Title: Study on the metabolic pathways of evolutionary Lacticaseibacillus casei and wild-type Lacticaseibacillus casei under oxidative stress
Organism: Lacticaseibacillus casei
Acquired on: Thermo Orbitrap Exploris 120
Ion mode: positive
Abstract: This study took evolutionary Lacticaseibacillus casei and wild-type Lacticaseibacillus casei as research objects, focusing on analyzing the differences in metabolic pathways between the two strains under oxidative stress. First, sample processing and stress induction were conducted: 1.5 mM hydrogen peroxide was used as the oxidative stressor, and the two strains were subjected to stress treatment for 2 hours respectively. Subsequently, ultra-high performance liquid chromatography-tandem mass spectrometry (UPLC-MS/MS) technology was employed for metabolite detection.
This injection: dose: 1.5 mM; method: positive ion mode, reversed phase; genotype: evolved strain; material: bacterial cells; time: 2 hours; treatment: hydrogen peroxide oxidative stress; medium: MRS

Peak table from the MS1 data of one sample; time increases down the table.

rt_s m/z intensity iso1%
37 246.1811 6.4e6 11
37 383.1159 6.3e6 -
37 255.1451 5.8e6 -
37 180.0866 5.4e6 -
37 261.1557 5.3e6 -
37 274.0897 5.1e6 -
37 204.0089 4.9e6 -
37 192.0242 4.6e6 -
37 361.1831 4.6e6 -
37 260.0741 4.3e6 -
37 304.1616 4.2e6 -
37 303.1775 3.9e6 -
37 347.1675 3.7e6 -
37 224.1128 3.7e6 -
37 126.0662 3.6e6 -
37 319.1612 3.3e6 -
37 123.5942 2.9e6 -
37 191.1138 2.9e6 -
37 238.0451 2.8e6 -
37 301.1869 2.8e6 -
37 290.0847 2.7e6 -
37 233.1243 2.6e6 -
37 243.1447 2.3e6 -
37 136.5895 2.2e6 -
37 240.9249 2.1e6 -
37 290.0641 2.1e6 -
37 274.1873 1.0e7 -
37 225.0981 7.9e6 -
37 380.0951 6.8e6 18
37 165.1002 6.8e6 17
37 204.0978 6.1e6 -
37 689.2109 5.2e6 34
37 290.1457 4.9e6 -
37 244.1655 4.6e6 -
37 216.1342 4.5e6 -
37 170.0422 4.4e6 -
37 117.1022 4.4e6 -
37 365.6956 3.2e6 -
37 253.1294 3.2e6 -
37 318.1296 3.1e6 -
37 216.0629 3.0e6 -
37 238.1292 2.8e6 -
37 321.1404 2.3e6 -
37 705.1850 2.2e6 -
37 163.0714 2.0e6 -
37 220.0814 1.5e7 10
37 268.1025 1.5e7 8
37 115.0865 1.4e7 -
37 132.0655 1.3e7 -
37 186.1236 1.3e7 10
37 295.1135 1.1e7 10
37 88.0393 8.9e6 -
37 250.0920 7.2e6 -
37 184.0727 6.7e6 -
37 203.1501 6.5e6 -
37 238.0920 5.6e6 -
37 116.0342 4.9e6 -
37 207.0975 3.5e6 -
37 248.1127 1.3e7 14
37 191.0661 6.7e6 -
37 159.0763 6.0e6 -
37 277.1394 4.0e6 -
37 137.5972 3.4e6 -
37 112.0505 3.3e6 -
37 216.0865 3.0e6 -
37 221.0768 2.1e6 -
38 177.0869 9.6e6 -
38 74.0237 4.8e6 -
38 652.2294 4.3e6 35
38 248.0876 4.2e6 -
38 282.0869 3.7e6 36
38 247.1400 3.2e6 -
38 230.1498 3.0e6 -
38 814.2824 2.9e6 -
38 75.0263 2.7e6 -
38 270.1183 2.5e6 -
38 264.1184 2.3e6 -
38 278.0871 2.3e6 -
38 594.2239 2.2e6 -
38 91.0582 1.2e7 -
38 189.0869 1.2e7 11
38 230.1134 8.7e6 -
38 264.1076 8.0e6 -
38 290.0756 3.7e6 26
38 149.0266 3.4e6 -
38 253.0930 3.1e6 -
38 239.1137 2.8e6 -
38 401.1234 2.4e6 -
38 338.1562 2.4e6 32
38 235.1651 1.5e7 15
38 203.1025 1.0e7 -
38 292.1026 9.5e6 11
38 244.1403 7.9e6 -
38 229.1294 6.6e6 16
38 187.0712 6.5e6 -
38 186.6156 5.8e6 -
38 221.1130 4.4e6 -
38 271.1511 4.3e6 -
38 527.1582 3.8e6 21
38 356.0758 3.1e6 -
38 294.6403 2.5e6 -
38 462.2380 2.3e6 -
39 88.0757 1.2e7 -
39 235.0924 1.2e7 11
39 490.1765 1.1e7 23
39 390.1619 8.1e6 14
39 325.1129 7.8e6 17
39 432.1710 7.0e6 20
39 259.1706 5.4e6 29
39 372.2241 4.4e6 -
39 193.6234 4.4e6 -
39 603.1531 3.7e6 28
39 476.1607 3.3e6 25
39 462.1816 3.1e6 -
39 303.2027 2.4e6 -
39 339.1399 2.1e6 -
39 86.0601 1.5e7 -
39 231.6226 5.2e6 -
39 219.0474 4.9e6 -
39 441.1003 4.0e6 -
39 353.1669 3.1e6 -
39 236.1127 2.4e6 -
39 386.2394 2.4e6 -
39 163.0601 2.3e6 -
39 193.6109 2.2e6 -
39 140.0107 2.2e6 -
39 208.6161 8.3e6 22
39 489.1926 8.1e6 20
39 85.0284 7.1e6 -
39 367.1350 6.2e6 -
39 336.1401 5.8e6 -
39 279.0475 5.7e6 -
39 225.0158 5.2e6 -
39 145.0495 5.0e6 -
39 416.2253 4.4e6 -
39 547.1981 4.1e6 -
39 377.1304 3.5e6 -
39 277.1506 3.2e6 -
39 207.6209 3.0e6 -
39 146.1175 2.8e6 -
39 206.1518 2.2e6 -
39 381.0794 1.5e7 13
39 306.0485 9.3e6 8
39 292.1139 7.8e6 15
39 191.1025 7.2e6 -
39 309.1293 6.9e6 -
39 138.0550 5.2e6 -
39 136.0427 4.0e6 -
39 360.1502 3.4e6 -
39 161.0920 2.1e6 -
39 429.9353 2.1e6 -
40 249.1081 1.1e7 9
40 261.1557 5.9e6 -
40 127.0389 3.6e6 -
40 332.1563 3.4e6 -
40 458.1867 3.0e6 -
40 344.1009 5.7e6 16
40 380.6770 3.8e6 35
40 134.1175 2.9e6 -
40 319.1246 2.7e6 -
40 198.0875 2.4e6 -
40 349.1355 2.3e6 -
40 329.1568 1.1e7 23
40 255.1451 7.1e6 -
40 277.1030 6.1e6 -
40 231.0974 4.8e6 -
40 251.1138 4.1e6 -
40 233.0631 3.8e6 -
40 234.1079 3.5e6 -
41 263.0873 5.5e6 -
41 145.0608 3.7e6 -
41 285.1670 2.4e6 -
41 204.0866 2.4e6 -
41 339.6474 2.2e6 -
41 260.1968 1.4e7 14
41 263.1061 1.1e7 -
41 272.1353 1.0e7 -
41 74.0965 4.6e6 -
41 131.1179 3.7e6 -
41 339.1275 2.7e6 -
41 126.0662 2.2e6 -
41 222.0972 2.1e6 -
41 400.2305 1.5e7 17
41 269.1608 1.3e7 -
41 147.1128 1.3e7 -
41 275.1348 1.3e7 13
41 100.5915 1.2e7 -
41 319.1613 1.1e7 13
41 209.0922 6.7e6 -
41 272.1716 6.2e6 -
41 232.1292 6.2e6 -
41 156.0768 5.7e6 -
41 498.2308 5.2e6 65
41 101.0597 4.9e6 -
41 278.1344 4.1e6 -
41 216.0978 3.5e6 -
41 373.9248 3.3e6 -
41 298.1012 2.9e6 -
41 366.6672 2.9e6 55
41 320.1090 2.8e6 -
